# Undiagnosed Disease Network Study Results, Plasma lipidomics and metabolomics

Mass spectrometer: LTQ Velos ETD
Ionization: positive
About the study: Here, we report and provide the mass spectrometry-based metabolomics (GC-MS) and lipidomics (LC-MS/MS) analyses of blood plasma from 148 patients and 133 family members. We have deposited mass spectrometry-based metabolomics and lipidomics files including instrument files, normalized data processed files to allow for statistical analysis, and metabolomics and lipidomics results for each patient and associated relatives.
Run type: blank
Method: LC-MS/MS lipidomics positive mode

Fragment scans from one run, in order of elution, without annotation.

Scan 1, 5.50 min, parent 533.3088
* 515.2769	10000
* 524.8412	5532
* 516.3603	5430
* 473.2674	3096
* 498.3786	3020
* 475.3238	2886
* 403.2104	2666
* 497.5479	1874
* 489.3199	1284
* 445.2982	1230

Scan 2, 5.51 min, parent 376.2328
* 359.1933	10000
* 157.0595	5264
* 341.1454	4646
* 99.0263	4353
* 97.0595	1349
* 169.2071	1108
* 109.0921	968
* 123.0886	782
* 141.0385	773
* 299.1098	748

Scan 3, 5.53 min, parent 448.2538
* 431.1513	10000
* 169.1765	3477
* 413.1840	3391
* 318.2400	3057
* 430.2679	2908
* 115.0784	1682
* 371.2495	1613
* 403.2458	1588
* 157.0575	1486
* 123.1313	1471

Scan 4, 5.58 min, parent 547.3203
* 529.3104	10000
* 530.3310	7207
* 417.1709	2308
* 487.2925	1702
* 512.3537	1659
* 459.3058	1340
* 503.4467	1141
* 489.3402	1095
* 511.3658	1087
* 538.9973	905

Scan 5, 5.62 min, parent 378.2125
* 99.0157	10000
* 361.2449	8911
* 360.2866	8906
* 97.0724	5693
* 157.1522	5601
* 111.1267	5483
* 115.1265	5093
* 123.0765	4741
* 113.0689	4419
* 247.9393	4202

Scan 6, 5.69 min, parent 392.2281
* 375.1990	10000
* 374.2652	7007
* 357.2156	4456
* 149.0540	3574
* 113.1215	3408
* 157.0031	2932
* 280.2037	1888
* 97.0340	1851
* 150.0638	1810
* 115.0544	1759

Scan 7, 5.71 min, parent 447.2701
* 431.2220	10000
* 413.1874	3674
* 430.4142	3511
* 318.2073	2917
* 169.0835	2595
* 123.0219	1829
* 403.2829	1779
* 109.0085	1768
* 157.0085	1757
* 371.2158	1742

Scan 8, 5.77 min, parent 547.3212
* 529.3279	10000
* 530.3659	7051
* 417.2701	2024
* 487.2417	1979
* 512.3040	1580
* 489.3115	1166
* 511.3941	1092
* 501.4286	840
* 503.3410	816
* 459.4100	757

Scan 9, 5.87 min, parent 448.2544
* 431.1943	10000
* 430.4547	5176
* 413.2090	4143
* 318.2516	2559
* 403.3353	2301
* 169.1784	2065
* 113.0304	2000
* 123.0843	1874
* 157.0788	1759
* 99.0588	1625

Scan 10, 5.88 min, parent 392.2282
* 375.1508	10000
* 374.2496	5752
* 357.0783	4692
* 157.1163	3044
* 113.1007	2861
* 148.9803	2637
* 99.0676	2374
* 373.2787	2067
* 97.0260	1931
* 280.1765	1719

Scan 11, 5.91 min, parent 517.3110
* 499.3571	10000
* 500.3273	7344
* 457.3034	2822
* 459.3759	2720
* 387.2650	2378
* 482.3578	2098
* 429.2412	2078
* 481.2464	1965
* 255.2186	1458
* 197.0867	1302

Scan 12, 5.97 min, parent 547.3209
* 529.3817	10000
* 530.4037	5620
* 512.3246	1348
* 417.2920	1160
* 489.2666	939
* 459.3587	931
* 487.3980	925
* 528.4070	806
* 503.2255	726
* 511.3058	658

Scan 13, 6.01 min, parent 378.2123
* 361.2202	10000
* 99.0408	7993
* 360.2338	7378
* 157.1057	6489
* 112.9894	5161
* 115.0826	4507
* 141.1137	4143
* 97.0970	3984
* 123.0409	3584
* 248.1837	3406

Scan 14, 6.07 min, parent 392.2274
* 375.1819	10000
* 374.2423	5947
* 149.0207	3088
* 357.1708	2864
* 99.0410	2607
* 157.0622	2603
* 373.3324	2294
* 113.1097	2216
* 115.1499	2107
* 97.0635	2039

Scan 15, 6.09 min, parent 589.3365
* 123.0419	10000
* 255.1201	8874
* 137.0571	8530
* 113.0593	7648
* 181.0835	7549
* 97.0647	6689
* 99.0439	6678
* 195.0990	6522
* 109.1012	6506
* 197.0781	6478

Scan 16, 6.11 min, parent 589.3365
* 571.4171	10000
* 459.1352	4875
* 572.3384	4639
* 554.3663	4092
* 531.2697	2920
* 570.6918	2917
* 529.3049	2284
* 513.2780	2251
* 501.2358	2209
* 403.2960	1808

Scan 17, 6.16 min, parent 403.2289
* 329.0652	10000
* 385.2545	1752
* 386.2131	1594
* 283.2369	1472
* 361.1444	1158
* 273.1159	771
* 269.0357	399
* 345.1916	242
* 368.2576	241
* 329.6966	225

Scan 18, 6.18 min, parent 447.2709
* 431.2172	10000
* 430.3419	3906
* 318.2308	3872
* 413.2421	3787
* 169.0882	2378
* 403.2474	2220
* 123.1200	1920
* 429.3453	1770
* 99.0734	1738
* 113.0440	1697

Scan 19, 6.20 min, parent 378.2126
* 360.2614	10000
* 99.0563	8774
* 361.1963	7446
* 113.1091	4202
* 141.0840	4202
* 157.0693	4163
* 115.1083	3960
* 123.0972	3645
* 248.1058	3455
* 343.1836	3271

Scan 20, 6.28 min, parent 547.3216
* 529.3034	10000
* 530.3290	7090
* 417.2195	1309
* 512.2839	1246
* 487.3296	1058
* 489.4190	923
* 459.3474	833
* 511.4133	793
* 471.2752	754
* 501.2693	670

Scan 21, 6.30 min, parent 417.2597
* 401.2037	10000
* 383.1696	3052
* 400.3513	2681
* 341.1555	2013
* 157.0558	1346
* 358.2083	1026
* 123.0272	938
* 169.1586	922
* 113.0970	859
* 399.4190	731

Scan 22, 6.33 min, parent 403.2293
* 329.1192	10000
* 385.2460	1445
* 283.2236	1246
* 361.1986	1146
* 386.1751	1060
* 273.0305	1028
* 367.3566	395
* 269.1611	347
* 327.8446	331
* 213.1506	318

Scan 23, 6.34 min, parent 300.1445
* 283.1096	10000
* 282.1570	3953
* 199.0093	1036
* 200.0828	858
* 265.1694	812
* 254.2354	727
* 240.2599	479
* 264.1982	416
* 224.9780	323
* 211.2528	316

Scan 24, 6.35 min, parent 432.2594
* 415.2749	10000
* 397.3170	1255
* 413.7193	601
* 113.0992	514
* 381.3212	474
* 355.3285	424
* 171.1349	418
* 302.2085	414
* 99.0336	377
* 123.0588	357

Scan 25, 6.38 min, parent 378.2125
* 360.3891	10000
* 361.2281	9570
* 248.2271	5332
* 97.1132	5103
* 157.1151	4729
* 123.1454	4163
* 343.2765	3840
* 113.1043	3782
* 359.3990	2485
* 151.1540	2446

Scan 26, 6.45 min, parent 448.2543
* 431.2188	10000
* 413.0583	4917
* 430.3811	4106
* 318.2721	3596
* 169.0927	2864
* 99.1305	2180
* 403.3130	2117
* 157.0450	2103
* 371.1834	1946
* 429.3686	1758

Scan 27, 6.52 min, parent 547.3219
* 529.3265	10000
* 530.3682	6255
* 417.2790	1226
* 487.3456	1222
* 511.3513	832
* 489.4050	738
* 512.2834	707
* 459.2687	669
* 503.4006	483
* 501.4040	475

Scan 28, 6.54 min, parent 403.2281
* 329.1046	10000
* 385.3009	3281
* 283.3050	2898
* 386.2796	1931
* 361.3110	1146
* 273.1456	789
* 368.2871	502
* 357.3185	497
* 384.4246	488
* 367.4465	387

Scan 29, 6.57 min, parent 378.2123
* 360.2225	10000
* 361.1794	8213
* 157.0423	4490
* 99.0180	4236
* 97.1355	3843
* 123.1299	3101
* 343.2188	3018
* 113.0429	3010
* 248.2478	2837
* 359.2585	2764

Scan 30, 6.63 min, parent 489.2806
* 471.1867	10000
* 472.2997	5176
* 480.7755	3054
* 443.3290	1321
* 431.2433	1235
* 454.1627	1153
* 429.1391	1110
* 453.2793	1044
* 359.3604	703
* 444.3931	660

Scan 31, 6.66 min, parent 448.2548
* 431.1989	10000
* 430.2717	4485
* 413.0799	4075
* 318.2565	3281
* 99.0528	2749
* 429.3078	2615
* 141.1085	2566
* 403.2746	2344
* 157.0193	2203
* 169.0994	2112

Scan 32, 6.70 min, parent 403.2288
* 283.2633	10000
* 185.0810	2419
* 129.0181	2264
* 284.2665	2168
* 384.2287	1384
* 139.0025	1014
* 157.0127	854
* 385.3045	446
* 255.1226	435
* 123.0418	419

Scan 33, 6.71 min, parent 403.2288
* 329.0925	10000
* 283.2405	1602
* 385.2758	1445
* 361.1885	1110
* 386.2307	942
* 273.0680	684
* 284.3042	416
* 345.2748	327
* 384.3067	295
* 269.1076	270

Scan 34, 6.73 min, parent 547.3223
* 529.3865	10000
* 530.3325	5669
* 512.2592	1126
* 489.3575	1074
* 459.2576	994
* 487.3460	980
* 417.3122	922
* 528.5619	738
* 361.2206	540
* 447.3895	524

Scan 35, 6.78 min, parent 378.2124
* 360.2737	10000
* 361.2239	9326
* 99.0148	6089
* 157.1032	4265
* 115.0607	4150
* 112.9795	3621
* 97.0729	3000
* 359.2864	2969
* 111.0766	2717
* 141.1077	2632

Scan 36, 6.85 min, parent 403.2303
* 329.1606	10000
* 283.3355	2472
* 361.1639	1837
* 385.2499	1710
* 273.0161	1000
* 386.1965	975
* 269.0495	478
* 284.2604	344
* 384.2527	263
* 343.2442	232

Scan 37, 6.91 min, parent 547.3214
* 529.3346	10000
* 530.3316	6270
* 417.2099	1255
* 487.2897	1115
* 512.2388	1043
* 489.3147	910
* 511.2480	762
* 501.2939	746
* 459.4293	614
* 528.2953	609

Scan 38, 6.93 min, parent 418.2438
* 401.2722	10000
* 363.1642	4597
* 402.2389	3345
* 359.1407	1633
* 331.2780	1454
* 383.2845	1437
* 127.0867	1289
* 361.2820	1246
* 384.2445	1179
* 275.1548	1147

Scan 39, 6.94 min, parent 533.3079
* 515.3813	10000
* 524.8658	3828
* 516.2677	3167
* 473.3288	2408
* 475.2037	2328
* 403.2654	1671
* 445.3426	1532
* 489.3812	1268
* 497.4522	1254
* 498.3067	1250

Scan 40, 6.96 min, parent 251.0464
* 233.1730	10000
* 209.1004	2864
* 215.0338	2020
* 175.1615	1797
* 123.0902	1582
* 205.2104	1377
* 191.1351	1283
* 193.2371	1155
* 117.1387	750
* 133.1637	607

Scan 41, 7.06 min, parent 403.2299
* 329.1316	10000
* 283.2830	2791
* 385.2379	1290
* 361.2067	1154
* 273.1528	937
* 386.2569	778
* 284.2148	714
* 343.1440	448
* 269.0615	381
* 384.3237	228

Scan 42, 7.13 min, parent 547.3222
* 529.4180	10000
* 530.4788	6602
* 528.6381	1602
* 417.2673	1436
* 487.4238	1187
* 512.3262	1093
* 511.4231	961
* 503.3669	896
* 459.4039	817
* 489.3451	782

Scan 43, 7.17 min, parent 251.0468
* 233.1003	10000
* 209.1429	2981
* 123.0920	2401
* 175.0276	1774
* 193.1344	1760
* 191.2109	1525
* 215.2601	1406
* 205.2241	1140
* 117.1403	1018
* 133.1766	688

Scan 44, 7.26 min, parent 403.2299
* 329.1246	10000
* 283.2484	5679
* 385.3243	1716
* 361.2718	1488
* 386.3130	889
* 273.1458	869
* 269.1628	378
* 343.1856	228
* 217.1334	222
* 368.2694	212

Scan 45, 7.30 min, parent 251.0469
* 233.0840	10000
* 209.1316	2666
* 123.0386	2395
* 215.2540	1840
* 175.0659	1716
* 191.0873	1566
* 193.1461	1401
* 133.1624	1075
* 205.1901	954
* 187.2087	840

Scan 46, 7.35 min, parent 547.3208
* 529.3707	10000
* 530.3663	6558
* 487.2059	1886
* 417.2952	1869
* 528.6089	1455
* 489.2505	1339
* 512.2426	1255
* 459.3328	1001
* 503.3103	687
* 511.2958	659

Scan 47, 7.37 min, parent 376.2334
* 359.1631	10000
* 341.1619	5088
* 157.1493	4812
* 98.9896	3486
* 358.2950	2627
* 97.0313	1282
* 123.1379	1085
* 113.0371	1078
* 316.2829	1077
* 357.2828	987

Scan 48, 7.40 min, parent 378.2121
* 361.1858	10000
* 360.2863	9238
* 99.0884	6597
* 157.0287	4092
* 248.1777	3333
* 359.3701	2676
* 195.0519	2578
* 95.1337	2542
* 123.0968	2493
* 113.1188	2485

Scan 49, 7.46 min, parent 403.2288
* 283.2635	10000
* 284.2668	2161
* 384.2291	255
* 385.2327	121

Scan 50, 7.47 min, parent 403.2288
* 283.3228	10000
* 329.1271	7646
* 284.2805	2437
* 385.2753	1443
* 386.2350	820
* 361.2345	739
* 273.1012	447
* 384.3063	309
* 367.2658	284
* 269.1122	230

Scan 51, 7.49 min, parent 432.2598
* 415.3350	10000
* 416.2552	7612
* 375.1508	1377
* 373.0935	1257
* 398.2327	1163
* 397.2944	1136
* 387.3741	933
* 424.9346	869
* 127.0970	758
* 275.1829	684

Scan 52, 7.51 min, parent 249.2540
* 132.0702	10000
* 118.1034	2571
* 231.1117	2081
* 189.1644	495
* 203.1216	464
* 191.1213	301
* 232.1819	249
* 207.1930	199
* 137.1169	174
* 175.1658	164

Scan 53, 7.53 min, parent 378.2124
* 361.1707	10000
* 99.0152	8018
* 360.2917	7344
* 157.0481	6172
* 248.1614	3730
* 113.0977	3599
* 195.1835	3362
* 359.2728	3201
* 343.2508	3171
* 123.0794	3169

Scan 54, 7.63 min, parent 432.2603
* 416.3149	10000
* 415.3413	9976
* 424.8737	2539
* 375.2599	1648
* 373.2919	1257
* 397.2893	1195
* 414.4339	1143
* 387.3619	1138
* 398.3067	1122
* 123.1231	1115

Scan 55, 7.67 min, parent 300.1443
* 283.1591	10000
* 282.0509	4375
* 199.0397	1267
* 200.0637	712
* 240.2769	648
* 254.0761	638
* 265.3087	478
* 264.2043	447
* 255.1817	396
* 183.0560	395

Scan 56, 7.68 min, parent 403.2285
* 283.2634	10000
* 284.2666	2317
* 384.2281	204

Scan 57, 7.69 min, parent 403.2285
* 283.2901	10000
* 329.1186	3933
* 284.3086	2505
* 385.2979	1000
* 386.2198	524
* 361.2945	475
* 273.1142	337
* 384.2420	241
* 327.7364	218
* 343.2713	198

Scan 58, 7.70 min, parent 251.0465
* 233.1159	10000
* 209.0887	4270
* 123.0842	2390
* 175.0938	2374
* 191.2325	1903
* 215.1138	1505
* 193.0564	1458
* 205.1582	1226
* 117.1267	992
* 163.1704	928

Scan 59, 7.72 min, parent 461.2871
* 443.2109	10000
* 444.2826	3923
* 401.2534	2297
* 403.1869	1235
* 425.3708	1071
* 426.3123	969
* 415.4263	812
* 195.1596	773
* 373.3697	767
* 452.7964	759

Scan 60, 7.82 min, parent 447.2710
* 431.2076	10000
* 430.4488	4971
* 413.1797	4497
* 141.1616	3704
* 318.2116	3242
* 169.0075	3157
* 290.2021	2644
* 429.3708	2333
* 403.3184	2244
* 99.0717	1824

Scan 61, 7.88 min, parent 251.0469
* 233.1937	10000
* 209.0894	3022
* 123.0887	2275
* 191.0826	1969
* 193.1498	1914
* 215.1287	1876
* 175.0632	1844
* 205.2292	1512
* 117.1224	865
* 133.1730	796

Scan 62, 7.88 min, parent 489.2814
* 123.0415	10000
* 109.1008	7688
* 133.0861	7201
* 169.0856	6850
* 123.0808	6695
* 197.0778	5820
* 317.1053	5586
* 181.0841	5129
* 255.1215	4917
* 177.1138	4645

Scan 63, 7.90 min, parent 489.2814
* 471.3277	10000
* 480.8669	5415
* 472.2530	5015
* 453.2743	2194
* 401.3442	2159
* 429.2483	1989
* 431.2724	1373
* 359.2019	1080
* 470.2870	1038
* 454.3019	938

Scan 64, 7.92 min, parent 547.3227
* 529.4248	10000
* 530.3644	6738
* 487.2835	1873
* 511.4167	1444
* 459.3111	1353
* 417.2419	1228
* 528.5720	1205
* 512.4457	1142
* 489.3761	1000
* 503.0633	861

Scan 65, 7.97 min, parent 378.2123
* 361.1919	10000
* 157.0331	8398
* 360.2550	7871
* 99.0749	6279
* 97.0983	4529
* 195.1862	4233
* 115.0737	4109
* 113.1365	4033
* 101.0532	3442
* 359.2931	3267

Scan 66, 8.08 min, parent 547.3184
* 529.4268	10000
* 530.4097	6816
* 528.6691	1776
* 459.2952	1705
* 489.3917	1592
* 417.3726	1492
* 503.2796	1364
* 512.4387	1238
* 487.4320	1118
* 473.3693	832

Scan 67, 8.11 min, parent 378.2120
* 360.2668	10000
* 361.2666	9375
* 99.0591	6973
* 195.1619	5640
* 157.0352	5396
* 318.0671	4666
* 343.1147	4106
* 115.0202	4060
* 123.1059	3408
* 140.9977	2954

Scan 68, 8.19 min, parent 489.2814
* 255.1208	10000
* 123.0804	9833
* 335.1191	7489
* 133.0864	6776
* 97.0648	6621
* 123.0416	4764
* 209.0786	4510
* 317.1085	4442
* 121.1020	4219
* 137.1314	3909

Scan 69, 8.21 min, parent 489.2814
* 471.4049	10000
* 472.2997	4866
* 480.8450	4155
* 470.6734	3440
* 429.1642	2546
* 453.4539	1414
* 431.2740	1294
* 454.2992	1122
* 445.2060	1012
* 377.1960	1007

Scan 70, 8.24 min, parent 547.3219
* 529.3650	10000
* 530.4018	5952
* 417.3194	1937
* 528.4564	1907
* 487.1635	1820
* 459.2902	1814
* 489.3821	1499
* 512.2986	1346
* 511.4081	971
* 485.4225	635

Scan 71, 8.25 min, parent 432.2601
* 415.3721	10000
* 416.3433	9272
* 397.2349	1300
* 375.3119	1282
* 373.2372	1252
* 345.2561	922
* 387.3920	757
* 424.9088	688
* 289.3240	686
* 319.1753	607

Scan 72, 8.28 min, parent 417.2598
* 399.2641	10000
* 283.2622	6650
* 400.1694	5776
* 297.2547	4116
* 284.2244	1984
* 357.1476	1819
* 298.2633	1656
* 132.1653	1348
* 371.2274	1202
* 382.2867	1195

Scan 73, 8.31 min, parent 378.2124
* 361.2148	10000
* 360.2834	8516
* 156.9406	6997
* 99.0698	6699
* 343.2794	3801
* 97.0995	3613
* 318.2615	3435
* 115.1528	3406
* 111.1434	3125
* 123.1600	2947

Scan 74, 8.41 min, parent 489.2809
* 471.1556	10000
* 480.7448	5449
* 472.3086	5444
* 429.3928	1753
* 454.2938	1239
* 359.2196	892
* 445.3545	868
* 431.1729	842
* 311.2465	662
* 401.2717	650

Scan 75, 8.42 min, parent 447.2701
* 431.3146	10000
* 141.0794	3674
* 430.4313	3582
* 413.2608	2925
* 318.1860	2642
* 290.1586	2245
* 99.0406	1936
* 169.1458	1874
* 157.0279	1841
* 288.9998	1482

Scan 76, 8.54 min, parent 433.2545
* 415.3713	10000
* 416.2744	9204
* 373.0968	1936
* 398.2837	1698
* 397.3060	1428
* 375.3406	1299
* 387.3300	976
* 141.1143	815
* 123.1347	762
* 356.1786	760

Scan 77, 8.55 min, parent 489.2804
* 471.3538	10000
* 472.2950	6406
* 480.8831	5674
* 454.3500	2297
* 431.3842	1843
* 401.3124	1575
* 429.3511	1476
* 470.3993	1307
* 443.3430	1063
* 327.2743	1041

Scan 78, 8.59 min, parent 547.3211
* 529.3875	10000
* 530.3395	6899
* 487.1792	2085
* 417.2408	1562
* 528.5430	1462
* 512.3918	1231
* 489.3298	1214
* 511.6041	928
* 401.3679	820
* 459.3604	773

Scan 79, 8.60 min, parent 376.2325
* 359.1996	10000
* 341.2354	6401
* 157.0427	6172
* 99.0316	4573
* 358.4239	3137
* 97.1134	1449
* 113.0432	1229
* 169.0952	964
* 115.0834	963
* 357.1527	916

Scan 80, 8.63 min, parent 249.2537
* 132.1151	10000
* 118.0982	2898
* 231.1340	2195
* 189.1620	443
* 221.1623	336
* 207.1244	265
* 203.1834	224
* 187.1827	222
* 132.9063	215
* 193.2310	210

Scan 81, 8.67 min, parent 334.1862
* 317.1676	10000
* 299.1335	2976
* 171.1460	2162
* 113.1239	2053
* 115.1078	1904
* 157.1349	1718
* 111.0718	1699
* 149.0761	1687
* 169.1407	1465
* 99.1345	1425

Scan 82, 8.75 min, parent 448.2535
* 431.3105	10000
* 430.3655	6157
* 413.2142	5073
* 141.0762	3335
* 169.0888	2996
* 371.1733	2566
* 429.3648	2118
* 318.2559	2104
* 99.0828	1982
* 290.1010	1835

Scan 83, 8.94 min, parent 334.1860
* 317.2065	10000
* 316.2284	4832
* 171.1284	3499
* 169.1887	3093
* 115.0860	3066
* 101.0793	2957
* 97.0869	2283
* 109.1083	1913
* 113.0677	1846
* 157.0718	1633

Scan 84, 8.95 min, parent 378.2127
* 361.2942	10000
* 360.3449	8423
* 99.0612	7510
* 157.1133	4446
* 115.0301	4331
* 113.1120	3965
* 141.1223	3433
* 343.2036	2969
* 359.3832	2427
* 195.1466	2284

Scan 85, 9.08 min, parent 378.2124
* 361.1647	10000
* 360.3096	9712
* 157.0154	6245
* 99.0425	6240
* 115.0666	4453
* 97.1134	3799
* 195.0915	3215
* 123.0492	3127
* 113.0357	2871
* 111.0507	2676

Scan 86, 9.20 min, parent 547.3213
* 529.2948	10000
* 530.4291	4919
* 511.3054	1654
* 487.2957	1487
* 512.3313	1381
* 417.3246	1340
* 489.3014	1017
* 459.3042	927
* 485.3474	791
* 503.3757	670

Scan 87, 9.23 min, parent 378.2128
* 361.2872	10000
* 360.3238	9409
* 98.9725	6221
* 157.0180	5376
* 115.0779	3428
* 101.1385	3350
* 113.1099	3103
* 97.1272	2952
* 141.1073	2432
* 318.1625	2411

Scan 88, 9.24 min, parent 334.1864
* 317.1296	10000
* 316.2318	6318
* 171.0561	4153
* 169.0918	4031
* 101.0834	3750
* 115.1496	2732
* 157.0453	2656
* 99.1126	2639
* 111.0547	2617
* 113.1243	2114

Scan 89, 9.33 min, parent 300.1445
* 283.1574	10000
* 282.1487	3904
* 199.0724	1251
* 254.1270	830
* 200.1492	798
* 240.2049	560
* 264.2133	432
* 265.1507	414
* 223.1347	393
* 258.0838	319

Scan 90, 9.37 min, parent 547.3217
* 529.4534	10000
* 530.3585	5444
* 487.3944	2467
* 512.4041	2015
* 417.2920	1967
* 489.3483	1558
* 503.3653	1458
* 528.5175	1278
* 459.2765	1202
* 309.3870	938

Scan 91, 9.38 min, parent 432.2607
* 415.3547	10000
* 416.2346	9502
* 424.7566	1320
* 373.2519	1234
* 397.3420	1189
* 283.2837	1100
* 375.2288	1079
* 398.2014	1041
* 313.3358	936
* 345.2583	852

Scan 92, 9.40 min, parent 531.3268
* 513.3626	10000
* 514.3239	6514
* 471.2586	4443
* 401.3483	3088
* 496.3132	2708
* 487.1938	2413
* 283.2764	2196
* 473.3263	2003
* 399.1815	1697
* 512.4631	1573

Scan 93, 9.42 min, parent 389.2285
* 372.2646	10000
* 371.2041	7441
* 279.1500	4146
* 149.0745	2460
* 132.1037	2404
* 167.0326	1946
* 258.2290	1740
* 353.3758	933
* 269.2429	926
* 331.3167	924

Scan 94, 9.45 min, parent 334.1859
* 317.2120	10000
* 316.2798	5312
* 171.1784	3345
* 113.0931	3323
* 97.0779	2957
* 101.0959	2634
* 115.1295	2361
* 299.1310	2184
* 156.9922	2119
* 149.1770	2078

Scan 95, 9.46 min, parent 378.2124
* 361.1598	10000
* 360.2698	9404
* 99.0832	6528
* 97.1000	5415
* 157.1268	5210
* 343.2616	4585
* 115.0783	3892
* 101.0868	3413
* 113.1283	3103
* 123.0938	3057

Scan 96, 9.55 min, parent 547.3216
* 529.2719	10000
* 530.3084	4832
* 487.2774	2295
* 417.2049	2141
* 512.3676	1222
* 489.2338	1177
* 459.3686	895
* 511.2314	785
* 309.3335	736
* 447.3875	641

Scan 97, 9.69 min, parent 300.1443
* 283.0754	10000
* 282.1175	3093
* 264.1858	1038
* 198.9937	808
* 240.1945	748
* 200.1075	746
* 265.1703	629
* 237.2164	623
* 223.1767	606
* 254.2210	567

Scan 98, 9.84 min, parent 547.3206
* 529.3611	10000
* 530.3173	5767
* 487.2277	2207
* 417.1978	1957
* 489.3348	1569
* 459.2729	1353
* 512.3923	1219
* 528.3939	970
* 485.4816	862
* 511.5121	768

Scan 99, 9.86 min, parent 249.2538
* 132.1205	10000
* 231.1874	1810
* 189.1849	421
* 203.1999	371
* 221.0951	358
* 191.1988	257
* 213.2376	230
* 205.0847	154
* 123.0891	149
* 193.0735	128

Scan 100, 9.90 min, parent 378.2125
* 360.2090	10000
* 361.2464	9946
* 99.0200	6914
* 157.1393	6274
* 123.0880	4771
* 115.1234	4587
* 318.1314	3572
* 97.1019	3438
* 141.1538	3301
* 113.0699	3054

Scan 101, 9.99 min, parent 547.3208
* 529.4498	10000
* 530.3662	6299
* 487.2971	2014
* 417.2510	1888
* 512.2946	1271
* 489.3630	1265
* 459.3850	1261
* 528.4493	1060
* 511.3663	804
* 473.2424	721

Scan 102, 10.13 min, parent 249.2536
* 132.1075	10000
* 118.1084	2578
* 231.1483	1979
* 207.0994	391
* 191.1232	376
* 189.1645	338
* 203.2040	332
* 213.2355	169
* 137.0780	162
* 193.2170	126

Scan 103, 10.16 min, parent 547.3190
* 529.3569	10000
* 530.3306	4922
* 487.2505	1593
* 417.3175	1238
* 459.2451	1011
* 503.2557	975
* 489.3681	853
* 512.3096	746
* 485.5638	722
* 511.4087	598

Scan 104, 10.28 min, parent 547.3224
* 529.3699	10000
* 530.3792	5737
* 487.3885	1682
* 512.3150	1676
* 417.3109	1670
* 489.3241	1611
* 528.4789	1472
* 511.4445	1018
* 503.4260	870
* 255.1680	822

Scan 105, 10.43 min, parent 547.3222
* 529.4330	10000
* 530.3798	6392
* 528.6196	2346
* 417.2954	2074
* 487.4907	2037
* 512.2608	1428
* 459.3025	1410
* 489.3271	1381
* 538.5573	1359
* 511.3376	1327

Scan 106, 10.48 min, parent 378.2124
* 361.2086	10000
* 360.3503	5640
* 99.0578	5435
* 157.1166	3772
* 97.1093	3284
* 113.1502	2998
* 248.2177	2935
* 115.1305	2781
* 343.1905	2622
* 318.1855	2136

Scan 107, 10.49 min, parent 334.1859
* 317.2041	10000
* 316.1599	4746
* 97.0529	3989
* 101.0986	3606
* 113.0912	2429
* 169.1899	2377
* 299.1643	2009
* 171.1065	1909
* 99.0316	1848
* 149.1492	1724

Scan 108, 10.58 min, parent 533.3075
* 515.4260	10000
* 524.8614	6973
* 516.3335	3757
* 473.2009	3152
* 475.3926	2356
* 403.2860	2311
* 497.2392	1412
* 514.4386	1346
* 498.2598	1306
* 445.3584	1266

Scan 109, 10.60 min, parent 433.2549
* 415.3645	10000
* 416.2664	9839
* 313.3499	4229
* 312.3332	2133
* 373.1616	1722
* 311.3679	1454
* 375.3657	1342
* 424.6936	1252
* 398.3092	1193
* 414.4520	1141

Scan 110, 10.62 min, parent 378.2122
* 361.1841	10000
* 360.3895	8823
* 99.0589	6206
* 113.1297	3137
* 343.2352	2925
* 141.1324	2727
* 111.1422	2698
* 157.0457	2583
* 123.0620	2561
* 115.0995	2330

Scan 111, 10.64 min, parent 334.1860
* 317.1216	10000
* 316.2267	4844
* 97.1120	3618
* 171.1346	3284
* 157.1074	2627
* 113.0788	2539
* 169.0173	2537
* 101.1275	2063
* 274.1271	2048
* 115.1170	1879

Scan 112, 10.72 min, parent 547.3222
* 529.3693	10000
* 530.3110	5913
* 528.4227	2061
* 417.2967	2046
* 487.2876	1975
* 489.3587	1235
* 433.1653	1027
* 428.3925	1014
* 511.5231	995
* 459.3155	900

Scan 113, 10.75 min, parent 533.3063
* 515.4625	10000
* 524.8584	7822
* 516.3497	5811
* 473.2788	4080
* 403.2210	3167
* 475.2753	2825
* 498.3825	2271
* 514.5994	2141
* 445.3557	1763
* 487.4066	1256

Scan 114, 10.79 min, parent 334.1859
* 317.1527	10000
* 316.2876	6484
* 97.0560	4197
* 299.2230	3801
* 101.1411	3076
* 169.1134	2491
* 171.0357	2150
* 115.1398	2050
* 215.1255	1946
* 113.0441	1719

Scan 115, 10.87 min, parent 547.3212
* 529.4001	10000
* 530.3818	5713
* 417.2871	1749
* 487.4040	1632
* 511.4653	1630
* 428.3267	1460
* 512.3087	1186
* 489.3382	1168
* 528.4096	1061
* 503.2639	1060

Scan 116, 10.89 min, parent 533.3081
* 515.3043	10000
* 516.4145	4597
* 524.8536	4399
* 473.3327	3193
* 475.3268	2573
* 403.1614	2386
* 497.4531	1683
* 498.3147	1599
* 445.3778	1418
* 487.3727	1094

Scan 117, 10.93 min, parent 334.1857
* 317.1504	10000
* 316.1546	5215
* 169.1381	4109
* 101.0470	3479
* 299.0451	2983
* 113.0986	2810
* 99.0425	2800
* 97.0642	2688
* 171.0283	2102
* 115.1471	1790

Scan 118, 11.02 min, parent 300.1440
* 283.1327	10000
* 282.0793	3193
* 199.1939	1213
* 254.0545	1071
* 240.1577	438
* 200.1196	427
* 265.2874	414
* 225.1620	320
* 258.1888	263
* 212.2129	249
